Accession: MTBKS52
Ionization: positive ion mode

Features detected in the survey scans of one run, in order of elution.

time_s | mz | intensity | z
3 | 117.937 | 2.7e1 | -
6 | 142.962 | 2.4e1 | -
6 | 128.953 | 4.4e1 | -
7 | 241.884 | 1.6e1 | -
8 | 114.972 | 1.8e1 | -
8 | 118.944 | 1.6e1 | -
11 | 117.934 | 3.2e1 | -
12 | 118.941 | 1.7e1 | -
12 | 145.926 | 2.2e1 | -
14 | 139.964 | 1.7e1 | -
15 | 155.004 | 2.5e1 | -
15 | 135.945 | 2.5e1 | -
17 | 130.966 | 5.1e1 | -
19 | 143.957 | 3.0e1 | -
19 | 102.091 | 2.5e1 | -
19 | 186.955 | 3.0e1 | -
20 | 155.002 | 2.5e1 | -
20 | 142.960 | 2.0e1 | -
22 | 118.940 | 1.7e1 | -
23 | 117.936 | 3.2e1 | -
23 | 258.885 | 1.6e1 | -
23 | 128.951 | 4.5e1 | -
23 | 139.961 | 2.3e1 | -
26 | 135.943 | 1.8e1 | -
29 | 118.943 | 2.2e1 | -
31 | 145.936 | 3.4e1 | -
31 | 185.983 | 2.0e1 | -
32 | 107.952 | 2.1e1 | -
33 | 142.963 | 2.2e1 | -
34 | 130.967 | 4.8e1 | -
35 | 186.958 | 2.4e1 | -
36 | 143.956 | 3.0e1 | -
36 | 182.966 | 1.8e1 | -
37 | 135.944 | 2.7e1 | -
37 | 143.961 | 2.9e1 | -
38 | 145.924 | 1.7e1 | -
40 | 155.002 | 3.2e1 | -
42 | 412.923 | 7.8e1 | -
42 | 612.880 | 7.1e1 | -
42 | 613.880 | 5.5e1 | -
42 | 611.881 | 5.2e1 | -
42 | 127.024 | 5.0e1 | -
42 | 496.911 | 4.3e1 | -
42 | 786.799 | 3.4e1 | -
42 | 271.950 | 3.2e1 | -
42 | 105.965 | 1.8e1 | -
42 | 537.883 | 1.7e1 | -
43 | 525.903 | 8.2e1 | -
43 | 526.898 | 8.2e1 | -
43 | 269.951 | 7.1e1 | -
43 | 441.875 | 5.9e1 | -
43 | 452.892 | 5.7e1 | -
43 | 300.898 | 5.7e1 | -
43 | 610.880 | 5.6e1 | -
43 | 123.041 | 5.6e1 | -
43 | 556.854 | 5.5e1 | -
43 | 263.931 | 5.5e1 | -
43 | 100.025 | 5.4e1 | -
43 | 445.831 | 5.0e1 | -
43 | 131.039 | 5.0e1 | -
43 | 755.853 | 4.9e1 | -
43 | 614.874 | 4.7e1 | -
43 | 147.048 | 4.4e1 | -
43 | 481.848 | 3.6e1 | -
43 | 615.859 | 3.4e1 | -
43 | 116.986 | 3.4e1 | -
43 | 583.894 | 3.3e1 | -
43 | 870.825 | 3.2e1 | -
43 | 726.860 | 2.8e1 | -
43 | 868.831 | 2.5e1 | -
43 | 729.848 | 2.2e1 | -
43 | 536.877 | 1.7e1 | -
43 | 255.942 | 8.2e1 | -
43 | 244.021 | 6.6e1 | -
43 | 450.899 | 4.7e1 | -
43 | 301.899 | 4.3e1 | -
43 | 682.821 | 3.7e1 | -
43 | 683.820 | 3.5e1 | -
43 | 153.949 | 1.6e1 | -
44 | 214.913 | 7.7e1 | -
44 | 416.875 | 6.1e1 | -
44 | 149.954 | 5.5e1 | -
44 | 555.856 | 5.0e1 | -
44 | 756.843 | 4.5e1 | -
44 | 133.000 | 4.2e1 | -
44 | 117.945 | 3.2e1 | -
44 | 497.904 | 2.7e1 | -
44 | 585.886 | 2.6e1 | -
44 | 842.830 | 1.6e1 | -
44 | 130.040 | 6.1e1 | -
44 | 232.925 | 3.0e1 | -
44 | 152.035 | 2.9e1 | -
44 | 242.923 | 1.8e1 | -
46 | 276.870 | 7.8e1 | -
46 | 610.714 | 7.8e1 | -
48 | 880.511 | 8.0e1 | -
48 | 982.448 | 7.4e1 | -
50 | 336.944 | 3.9e1 | -
51 | 120.065 | 6.8e1 | -
51 | 304.150 | 5.5e1 | -
51 | 131.054 | 5.1e1 | -
51 | 322.967 | 4.5e1 | -
51 | 223.974 | 3.0e1 | -
52 | 149.065 | 6.0e1 | -
52 | 176.102 | 4.8e1 | -
52 | 221.032 | 2.7e1 | -
52 | 252.974 | 3.4e1 | -
53 | 203.054 | 5.4e1 | -
55 | 255.106 | 4.9e1 | -
55 | 111.043 | 2.7e1 | -
55 | 652.228 | 7.8e1 | -
55 | 271.081 | 7.3e1 | -
55 | 109.029 | 5.9e1 | -
55 | 514.124 | 5.5e1 | -
55 | 1371.402 | 3.1e1 | -
56 | 332.132 | 6.6e1 | -
56 | 835.261 | 5.4e1 | -
56 | 259.086 | 5.1e1 | -
56 | 1749.530 | 4.2e1 | -
56 | 115.039 | 4.1e1 | -
56 | 446.185 | 3.6e1 | -
56 | 133.061 | 2.9e1 | -
56 | 1578.996 | 6.9e1 | -
56 | 448.165 | 5.9e1 | -
56 | 1032.303 | 5.4e1 | -
56 | 1407.920 | 5.1e1 | 2
56 | 784.222 | 5.0e1 | -
56 | 1751.538 | 4.5e1 | -
56 | 1579.946 | 3.3e1 | -
56 | 1552.414 | 2.4e1 | -
57 | 381.543 | 8.3e1 | -
57 | 643.161 | 7.5e1 | -
57 | 484.113 | 7.1e1 | -
57 | 696.719 | 7.1e1 | -
57 | 541.134 | 5.9e1 | -
57 | 322.085 | 5.4e1 | -
57 | 264.022 | 4.7e1 | -
57 | 558.073 | 4.7e1 | -
57 | 713.185 | 3.6e1 | -
57 | 360.144 | 3.5e1 | -
57 | 576.093 | 8.1e1 | -
57 | 134.044 | 6.6e1 | -
57 | 613.150 | 6.5e1 | -
57 | 354.102 | 3.4e1 | -
57 | 525.659 | 3.2e1 | -
57 | 104.067 | 2.9e1 | -
57 | 184.074 | 2.3e1 | -
58 | 1201.231 | 8.2e1 | -
58 | 265.016 | 5.2e1 | -
58 | 1220.230 | 2.0e1 | -
58 | 396.035 | 5.4e1 | -
58 | 304.153 | 3.4e1 | -
58 | 169.016 | 3.2e1 | -
58 | 1140.237 | 2.8e1 | -
58 | 1583.334 | 2.5e1 | -
58 | 509.031 | 2.4e1 | -
59 | 455.014 | 4.9e1 | -
59 | 477.170 | 2.4e1 | -
59 | 143.034 | 2.3e1 | -
59 | 585.109 | 8.0e1 | -
59 | 805.175 | 5.5e1 | -
59 | 244.995 | 3.5e1 | -
59 | 367.102 | 2.3e1 | -
59 | 965.147 | 2.3e1 | -
59 | 625.049 | 2.1e1 | -
60 | 797.142 | 6.5e1 | -
60 | 1239.175 | 5.7e1 | -
60 | 279.038 | 5.5e1 | -
60 | 457.015 | 2.1e1 | -
60 | 799.116 | 3.8e1 | -
60 | 897.062 | 3.0e1 | -
60 | 1582.278 | 1.7e1 | -
61 | 1543.323 | 3.1e1 | -
61 | 105.108 | 2.4e1 | -
61 | 104.070 | 2.1e1 | -
61 | 1141.245 | 2.3e1 | -
61 | 806.179 | 2.3e1 | -
62 | 837.134 | 6.3e1 | -
62 | 134.046 | 5.2e1 | -
62 | 874.076 | 4.1e1 | -
62 | 106.052 | 2.1e1 | -
62 | 1337.183 | 2.1e1 | -
62 | 738.142 | 7.0e1 | -
62 | 145.052 | 3.9e1 | -
62 | 725.182 | 2.7e1 | -
62 | 525.170 | 2.4e1 | -
62 | 163.055 | 1.5e1 | -
63 | 776.108 | 4.9e1 | -
63 | 279.047 | 4.8e1 | -
63 | 775.123 | 3.1e1 | -
63 | 541.142 | 2.4e1 | -
63 | 335.068 | 2.2e1 | -
63 | 839.121 | 2.1e1 | -
63 | 396.035 | 7.2e1 | -
63 | 134.042 | 5.6e1 | -
63 | 576.097 | 4.7e1 | -
64 | 501.031 | 2.3e1 | -
64 | 524.196 | 1.7e1 | -
64 | 261.039 | 6.5e1 | -
64 | 889.030 | 1.6e1 | -
